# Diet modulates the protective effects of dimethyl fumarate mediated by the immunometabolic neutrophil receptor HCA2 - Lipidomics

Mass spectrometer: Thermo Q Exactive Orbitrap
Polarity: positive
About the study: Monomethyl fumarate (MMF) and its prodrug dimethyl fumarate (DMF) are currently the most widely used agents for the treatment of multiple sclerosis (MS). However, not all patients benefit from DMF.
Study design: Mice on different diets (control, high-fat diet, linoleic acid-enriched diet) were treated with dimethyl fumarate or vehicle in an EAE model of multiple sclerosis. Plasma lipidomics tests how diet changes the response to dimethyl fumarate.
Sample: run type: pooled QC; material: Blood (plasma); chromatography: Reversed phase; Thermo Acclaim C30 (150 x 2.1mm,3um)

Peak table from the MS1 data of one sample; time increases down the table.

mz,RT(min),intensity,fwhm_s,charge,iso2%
776.865,6.33,2.5e5,16,-,-
943.292,6.36,9.4e5,60,3,-
974.656,6.36,5.2e5,23,-,-
706.547,6.36,2.8e5,9,1,-
585.413,6.36,2.6e5,11,1,-
914.276,6.39,1.1e6,38,1,-
957.967,6.39,1.0e6,44,-,-
928.617,6.39,9.8e5,43,3,-
850.253,6.39,7.5e5,8,1,65
974.320,6.39,7.1e5,24,1,-
959.308,6.39,6.9e5,31,3,-
686.183,6.39,5.1e5,9,1,50
1138.757,6.39,4.8e5,9,1,33
1159.687,6.39,3.2e5,9,1,42
1143.711,6.39,2.6e5,9,1,37
1358.781,6.42,3.4e5,9,1,38
691.539,6.45,1.3e6,11,1,-
884.590,6.45,4.9e5,52,3,-
930.294,6.45,4.8e5,22,1,-
930.631,6.45,3.6e5,20,-,-
713.521,6.45,3.2e5,11,1,-
747.180,6.45,2.5e5,15,3,-
752.523,6.48,9.4e5,15,1,-
914.610,6.48,8.6e5,42,1,10
913.941,6.48,7.7e5,47,1,-
899.266,6.48,6.8e5,40,3,-
929.958,6.48,6.0e5,26,1,-
856.514,6.48,4.2e5,10,1,-
626.216,6.48,3.9e5,8,1,34
687.544,6.48,2.8e5,18,1,-
576.466,6.50,1.3e6,10,1,-
620.430,6.50,7.4e5,11,1,-
722.534,6.50,4.6e5,31,-,-
598.448,6.50,4.4e5,11,1,-
558.456,6.50,2.5e5,9,-,-
870.584,6.53,3.8e5,49,-,-
479.371,6.58,5.5e6,11,1,5
935.753,6.58,1.1e6,7,1,21
592.470,6.58,8.5e5,14,1,-
439.378,6.58,2.8e5,11,1,-
850.537,6.58,2.4e5,19,1,-
828.555,6.61,2.1e6,15,1,-
562.567,6.61,6.2e5,10,1,-
712.534,6.61,3.8e5,9,1,-
495.345,6.61,3.5e5,11,-,-
717.555,6.63,2.5e6,11,1,12
594.450,6.63,2.4e6,12,1,7
447.345,6.63,8.6e5,23,1,-
739.537,6.63,6.3e5,10,-,-
870.250,6.63,4.8e5,42,1,-
616.432,6.63,4.0e5,12,1,-
567.439,6.63,2.9e5,16,1,-
900.944,6.63,2.9e5,24,-,-
855.908,6.63,2.5e5,50,-,-
620.492,6.68,5.4e5,9,1,-
855.239,6.68,2.3e5,61,-,-
566.455,6.71,1.3e6,15,1,6
1261.765,6.71,5.1e5,9,1,32
869.914,6.71,3.0e5,59,-,-
1283.747,6.71,2.9e5,11,1,26
469.329,6.73,1.1e6,9,1,-
878.570,6.76,2.3e6,13,1,18
832.513,6.80,7.2e5,11,1,-
728.522,6.83,1.9e6,24,1,12
599.428,6.83,5.3e5,11,-,-
821.228,6.83,3.2e5,17,3,-
647.504,6.83,2.7e5,11,1,-
824.578,6.86,9.6e5,29,-,-
802.594,6.86,7.5e5,24,-,-
806.886,6.86,5.4e5,15,-,-
980.173,6.86,3.9e5,18,-,-
807.220,6.86,3.9e5,19,-,-
1001.687,6.86,3.8e5,16,2,-
900.554,6.86,3.5e5,19,1,-
817.642,6.86,3.0e5,13,1,-
765.512,6.89,1.7e6,13,1,7
833.499,6.89,4.8e5,9,-,-
469.364,6.89,4.6e5,13,1,-
969.475,6.89,3.3e5,11,1,-
755.485,6.89,2.7e5,11,-,-
800.519,6.94,4.7e6,11,1,-
772.548,6.94,2.4e6,18,1,-
868.507,6.94,6.7e5,13,1,-
638.451,6.94,6.2e5,13,1,-
713.498,6.94,5.2e5,13,1,-
901.487,6.94,4.6e5,11,-,-
750.504,6.94,3.4e5,31,1,-
657.532,6.94,3.2e5,11,1,-
710.517,6.94,3.0e5,9,-,-
792.878,6.94,2.8e5,13,-,-
782.501,6.94,2.7e5,25,-,-
783.591,6.96,1.5e6,9,1,17
810.527,6.96,1.1e6,12,1,-
788.546,6.96,1.0e6,12,1,-
822.562,6.96,8.3e5,32,1,-
794.530,6.96,7.3e5,16,1,-
777.200,6.96,6.6e5,19,1,-
791.876,6.96,6.2e5,18,3,-
480.277,6.96,5.7e5,9,-,-
512.467,6.96,5.2e5,18,1,-
766.565,6.96,3.7e5,9,-,-
498.287,6.96,3.6e5,9,-,-
979.672,6.96,3.2e5,27,1,-
1518.852,6.96,2.9e5,12,-,-
1536.881,6.96,2.4e5,9,-,-
1540.830,6.96,2.3e5,9,1,-
1210.811,7.01,1.9e6,11,1,37
1215.765,7.01,1.3e6,11,1,-
748.548,7.01,9.0e5,20,-,-
777.869,7.01,5.9e5,20,-,-
1231.739,7.01,5.7e5,10,-,-
957.657,7.01,4.1e5,16,2,-
770.531,7.01,3.2e5,14,-,-
836.462,7.01,2.9e5,14,-,-
1394.774,7.05,7.1e6,12,1,35
1389.819,7.05,5.4e6,12,1,31
608.463,7.05,2.7e6,14,1,-
768.474,7.05,1.5e6,17,1,-
521.380,7.05,1.2e6,10,-,-
1416.755,7.05,1.2e6,12,1,-
599.502,7.05,8.8e5,13,1,-
630.446,7.05,7.8e5,14,-,-
716.461,7.05,6.4e5,14,1,-
879.559,7.05,5.3e5,13,-,-
1484.744,7.05,5.1e5,10,-,-
516.425,7.05,5.0e5,10,-,-
719.872,7.05,4.8e5,12,2,-
641.414,7.05,3.4e5,14,-,-
785.463,7.05,2.8e5,17,-,-
1003.149,7.05,2.7e5,14,-,-
1016.653,7.05,2.4e5,19,-,-
876.549,7.09,1.0e7,16,1,-
705.552,7.09,4.0e6,13,1,10
894.521,7.09,1.4e6,22,1,-
944.537,7.09,1.2e6,12,1,-
727.535,7.09,9.9e5,13,-,-
747.849,7.09,9.2e5,19,3,-
776.573,7.09,7.3e5,32,-,-
820.544,7.09,5.9e5,21,-,-
892.523,7.09,5.0e5,12,1,-
842.509,7.09,4.7e5,20,1,-
959.627,7.09,2.6e5,26,-,-
881.513,7.09,2.5e5,12,-,-
1480.029,7.09,2.4e5,20,-,-
1554.048,7.09,2.4e5,10,-,-
1505.032,7.09,2.4e5,16,-,-
846.562,7.09,2.4e5,32,-,-
826.534,7.12,1.2e7,20,1,-
791.527,7.12,2.4e6,15,1,-
798.562,7.12,2.3e6,21,1,-
874.555,7.12,2.0e6,12,1,-
494.564,7.12,1.8e6,11,1,-
739.512,7.12,1.1e6,12,1,-
896.535,7.12,7.6e5,15,1,-
664.466,7.12,7.6e5,15,1,-
859.515,7.12,6.3e5,12,1,-
1401.037,7.12,6.1e5,11,-,-
683.546,7.12,5.2e5,11,1,-
1528.089,7.12,4.9e5,8,-,-
1427.050,7.12,4.7e5,12,1,-
935.645,7.12,3.7e5,17,2,-
808.513,7.12,3.5e5,20,1,-
781.496,7.12,3.5e5,12,-,-
913.629,7.12,3.3e5,22,2,-
767.539,7.12,2.6e5,15,-,-
726.503,7.17,1.1e7,17,1,9
800.577,7.17,1.3e6,48,-,-
719.568,7.17,6.9e5,12,1,-
762.526,7.17,6.3e5,19,3,-
880.582,7.17,5.9e5,19,1,-
927.501,7.17,5.6e5,17,-,-
995.489,7.17,3.6e5,17,-,-
742.477,7.17,3.4e5,14,-,-
958.619,7.17,2.4e5,19,-,-
794.491,7.22,1.2e6,19,1,-
1430.833,7.22,8.5e5,10,1,-
634.479,7.22,8.4e5,16,1,-
1169.713,7.22,7.9e5,14,1,-
1452.815,7.22,4.9e5,10,-,-
1478.072,7.22,3.9e5,14,-,-
1530.047,7.22,3.1e5,15,1,-
1113.259,7.22,2.8e5,19,-,-
1090.745,7.22,2.7e5,22,2,-
656.461,7.22,2.6e5,13,-,-
1481.035,7.22,2.4e5,13,-,-
844.505,7.25,2.9e6,12,1,11
694.522,7.25,1.1e6,14,1,-
792.495,7.25,7.3e5,12,-,-
1083.713,7.25,7.1e5,12,-,-
733.173,7.25,6.4e5,21,3,-
1153.718,7.25,5.4e5,10,1,-
1106.698,7.25,4.5e5,11,-,-
738.503,7.25,3.0e5,10,-,-
843.656,7.25,2.9e5,12,-,-
936.608,7.25,2.8e5,24,2,-
1458.050,7.25,2.7e5,15,-,-
598.490,7.25,2.6e5,10,-,-
1175.701,7.25,2.3e5,10,-,-
718.498,7.29,7.8e5,20,3,-
850.592,7.29,6.7e5,23,1,-
